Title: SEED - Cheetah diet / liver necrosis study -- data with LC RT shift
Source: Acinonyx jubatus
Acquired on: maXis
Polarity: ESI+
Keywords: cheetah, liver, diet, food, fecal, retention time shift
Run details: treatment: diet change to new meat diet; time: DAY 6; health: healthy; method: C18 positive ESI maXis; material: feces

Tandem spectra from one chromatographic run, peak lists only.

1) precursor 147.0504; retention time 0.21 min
<masses>112.1141 102.9720 86.9929 86.0978 85.0844 84.9594 84.0814 72.0806 68.9824 67.0551</masses>
<heights>5 3 9 4 8 38 100 4 11 3</heights>

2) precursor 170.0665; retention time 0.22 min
<masses>128.0197 123.0148 110.0091 105.0033 96.9881 88.9897 87.9935 86.9928 84.9602 68.9827</masses>
<heights>30 15 29 53 15 14 14 99 85 100</heights>

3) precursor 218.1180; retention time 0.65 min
<masses>192.0565 174.0443 156.0337 146.0652 138.0228 137.0598 128.0558 122.0576 119.0499 100.0760</masses>
<heights>11 34 39 29 34 100 16 84 11 13</heights>

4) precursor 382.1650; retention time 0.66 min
<masses>283.0963 220.0493 203.0421 202.0390 185.0318 184.0281 174.0437 156.0328 138.0223 84.9600</masses>
<heights>15 37 7 100 7 93 6 10 7 9</heights>

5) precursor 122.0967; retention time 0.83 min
<masses>106.0728 105.0697 105.0451 104.0583 103.0546 95.0492 80.0589 79.0546 78.0404 77.0390</masses>
<heights>11 100 8 6 71 6 2 32 3 34</heights>

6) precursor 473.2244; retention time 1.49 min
<masses>323.1427 322.1395 294.1448 224.0748 223.0720 213.0859 195.0780 144.0838 122.0578 116.0677</masses>
<heights>6 15 15 10 100 8 51 8 6 13</heights>

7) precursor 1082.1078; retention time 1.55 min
<masses>162.1146 161.1084 145.0842 144.0807 143.0717</masses>
<heights>3 27 10 100 4</heights>

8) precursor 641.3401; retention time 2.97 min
<masses>357.1766 262.1264 261.1240 244.1007 235.1453 234.1106 217.1547 206.1180 172.1156 143.1187</masses>
<heights>15 19 100 19 30 27 15 20 18 17</heights>

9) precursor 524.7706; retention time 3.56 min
<masses>233.0967 216.0985 215.1399 205.0999 197.1286 188.1106 187.1078 175.0708 157.0979 70.0660</masses>
<heights>9 13 17 20 7 7 100 7 17 8</heights>

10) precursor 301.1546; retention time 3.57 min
<masses>181.1018 180.1013 162.0906 138.0931 134.0961 133.1001 124.0754 122.0595 120.0823 94.0644</masses>
<heights>8 100 7 11 7 6 28 9 10 9</heights>

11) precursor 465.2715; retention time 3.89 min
<masses>465.2698 447.2562 345.1782 344.1740 343.1652 285.1619 241.1296 224.1037 197.1384 170.0925</masses>
<heights>38 9 16 100 16 27 33 7 9 23</heights>

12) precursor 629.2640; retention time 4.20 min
<masses>629.2646 591.3190 507.2003 506.1959 505.1877 401.1384 400.1287 399.1205 381.1126 343.1653</masses>
<heights>100 20 40 95 14 16 34 47 33 52</heights>

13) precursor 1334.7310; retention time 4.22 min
<masses>1334.7332 1106.5854 910.4621 701.3342 700.3270 683.3007 636.4172 635.4140 425.2795 407.2686</masses>
<heights>100 19 26 17 43 26 27 69 31 22</heights>

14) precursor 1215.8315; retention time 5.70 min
<masses>827.5304 826.5505 825.5459 824.5441 823.5397 822.5248 821.5193 820.5132 819.5070 437.2629</masses>
<heights>2 2 16 50 100 3 5 6 5 3</heights>

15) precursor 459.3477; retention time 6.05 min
<masses>449.2563 433.2895 431.2418 417.2880 416.2838 415.2809 413.2373 395.2328 357.2799 165.0893</masses>
<heights>5 10 5 10 44 100 8 5 10 4</heights>

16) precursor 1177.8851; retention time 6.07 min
<masses>786.5961 785.5930 767.5820 393.3006 376.2933 375.2902 359.2861 358.2830 357.2798 339.2693</masses>
<heights>9 17 3 3 6 22 4 32 100 8</heights>

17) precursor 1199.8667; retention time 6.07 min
<masses>809.5814 808.5784 807.5749 434.2968 433.2936 417.2891 416.2864 415.2830 414.2709 413.2673</masses>
<heights>2 9 18 3 12 4 26 100 2 5</heights>

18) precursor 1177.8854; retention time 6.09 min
<masses>786.5963 785.5930 767.5828 376.2934 375.2899 373.2744 359.2862 358.2830 357.2797 339.2693</masses>
<heights>6 12 2 4 17 2 3 27 100 7</heights>

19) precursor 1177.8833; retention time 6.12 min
<masses>786.5939 785.5909 376.2934 375.2896 373.2752 359.2860 358.2832 357.2798 355.2639 339.2700</masses>
<heights>4 8 4 15 8 4 28 100 5 6</heights>

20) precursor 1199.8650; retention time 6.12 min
<masses>808.5820 807.5742 806.5551 805.5620 434.2982 433.2924 416.2868 415.2823 414.2702 413.2671</masses>
<heights>6 12 2 3 4 12 21 90 34 100</heights>

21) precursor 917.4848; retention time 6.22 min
<masses>917.4882 914.9805</masses>
<heights>100 1</heights>

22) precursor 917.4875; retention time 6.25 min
<masses>917.4835 789.9813</masses>
<heights>100 4</heights>

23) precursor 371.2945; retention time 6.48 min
<masses>330.9713 329.9681 328.9770 327.9724 293.0037 291.9977 264.9878 177.1306 176.9741 142.0048</masses>
<heights>7 55 8 100 11 14 11 7 6 20</heights>

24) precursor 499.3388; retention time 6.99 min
<masses>499.3389 452.2694 451.2726 434.2657 433.2624 433.2202 416.2543 415.2544 398.2473 397.2392</masses>
<heights>100 3 25 4 21 2 2 20 2 9</heights>

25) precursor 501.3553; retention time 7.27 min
<masses>501.3568 499.3341</masses>
<heights>100 12</heights>

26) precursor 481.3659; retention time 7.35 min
<masses>481.3658 441.3723 423.3656 247.2085 229.1946 203.1813 165.0914 163.1488 133.1021 121.1034</masses>
<heights>100 12 14 13 12 11 14 15 12 16</heights>

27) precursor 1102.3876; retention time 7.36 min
<masses>645.0091 644.0103 502.3664 482.3644 481.3676</masses>
<heights>13 100 5 6 30</heights>

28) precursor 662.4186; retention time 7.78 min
<masses>662.4183 591.3656 590.3589 589.3582 548.3299 534.3152 476.2750 462.2589 335.1943 222.1107</masses>
<heights>100 4 16 54 9 6 21 11 5 8</heights>

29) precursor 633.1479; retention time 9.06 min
<masses>633.1513 357.0649 356.0685 355.0756 184.8840</masses>
<heights>100 7 5 5 4</heights>

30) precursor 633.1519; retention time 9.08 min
<masses>633.1490 357.0673 356.0706 355.0734 307.1575 299.0664 285.0092 224.0640 223.0597 73.0466</masses>
<heights>100 6 5 4 3 4 4 5 3 4</heights>

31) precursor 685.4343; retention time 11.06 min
<masses>685.4352 683.4311 683.3497 627.5627 211.0937 209.0812 197.0770 181.0839 137.0546 123.0424</masses>
<heights>100 9 8 7 9 11 8 10 9 9</heights>

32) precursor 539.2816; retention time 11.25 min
<masses>537.3398 537.2539 282.2780 249.1126 221.1154 209.0779 177.0880 158.9635 123.0423 80.9483</masses>
<heights>100 21 13 8 11 11 11 9 18 8</heights>

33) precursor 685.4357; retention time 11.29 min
<masses>685.4352 237.1074</masses>
<heights>100 1</heights>

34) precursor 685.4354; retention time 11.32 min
<masses>685.4352</masses>
<heights>100</heights>

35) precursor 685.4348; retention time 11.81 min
<masses>685.4343 683.6196 683.4373 226.9543 216.9185 162.9993 158.9650 137.0586 123.0428 90.9770</masses>
<heights>100 3 7 5 6 4 5 3 3 3</heights>

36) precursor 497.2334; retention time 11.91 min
<masses>495.3127 495.2663 495.2299 494.3180 293.1366 237.1063 226.9520 209.0787 158.9640 90.9762</masses>
<heights>11 9 9 8 8 10 39 8 100 43</heights>

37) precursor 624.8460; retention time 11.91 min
<masses>623.0306 622.0280 621.4116 540.0097 477.9909 455.9890 226.9495 216.9230 158.9639 90.9763</masses>
<heights>25 100 4 10 7 4 16 14 11 8</heights>

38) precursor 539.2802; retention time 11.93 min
<masses>539.2766 537.3414 537.2540 295.1560 283.2835 282.2814 237.1117 158.9633 132.9864 123.0431</masses>
<heights>15 100 27 8 9 9 11 10 14 10</heights>

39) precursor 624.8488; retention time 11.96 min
<masses>623.0308 622.0297 558.0183 540.0062 477.9930 226.9519 218.9195 216.9224 158.9647 90.9753</masses>
<heights>22 100 6 10 6 15 3 15 6 6</heights>

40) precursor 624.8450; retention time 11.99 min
<masses>623.0319 622.0267 558.0128 540.0003 477.9818 393.9738 226.9498 216.9239 158.9646 90.9772</masses>
<heights>17 100 4 14 4 4 9 10 6 3</heights>
